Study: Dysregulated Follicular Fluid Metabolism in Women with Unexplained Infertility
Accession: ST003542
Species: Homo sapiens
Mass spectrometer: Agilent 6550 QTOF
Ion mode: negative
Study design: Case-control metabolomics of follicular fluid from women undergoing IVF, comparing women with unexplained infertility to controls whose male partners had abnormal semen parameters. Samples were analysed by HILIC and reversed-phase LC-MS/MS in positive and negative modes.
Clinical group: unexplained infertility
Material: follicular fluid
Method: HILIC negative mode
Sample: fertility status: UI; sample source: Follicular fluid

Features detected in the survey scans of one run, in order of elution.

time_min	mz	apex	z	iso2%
18.55	146.866	1.5e4	-	-
18.55	148.862	6.0e3	-	-
18.55	184.950	1.5e3	-	-
18.58	182.954	1.4e3	-	-
18.63	228.959	1.6e3	-	-
18.63	210.949	1.2e3	-	-
18.82	130.888	3.3e3	-	-
18.82	132.885	1.7e3	-	-
18.82	230.955	1.4e3	-	-
18.86	128.891	3.2e3	-	-
18.86	150.860	1.3e3	-	-
18.98	168.950	1.2e3	-	-
19.00	144.869	1.6e4	-	-
19.00	136.863	1.6e3	-	-
19.00	184.949	1.2e3	-	-
19.10	166.924	1.4e3	-	-
19.10	312.881	1.3e3	-	-
19.11	132.994	1.4e3	-	-
19.16	209.833	1.2e3	-	-
19.18	223.836	1.4e3	-	-
19.20	177.844	1.2e3	-	-
19.20	179.840	1.2e3	-	-
19.21	132.996	1.3e3	-	-
19.21	246.094	1.2e3	-	-
19.28	166.922	1.2e3	-	-
19.30	220.814	1.4e3	-	-
19.33	303.051	1.2e3	-	-
19.37	163.842	1.5e3	-	-
19.38	141.869	1.2e3	-	-
19.52	245.092	8.0e3	-	-
19.53	203.082	1.2e3	-	-
19.60	246.095	1.6e3	-	-
19.80	247.041	1.2e3	-	-
19.99	246.095	1.4e3	-	-
20.98	223.837	1.1e3	-	-
21.20	136.863	1.2e3	-	-
21.97	141.868	1.2e3	-	-
22.00	259.812	1.2e3	-	-
22.10	259.815	1.2e3	-	-
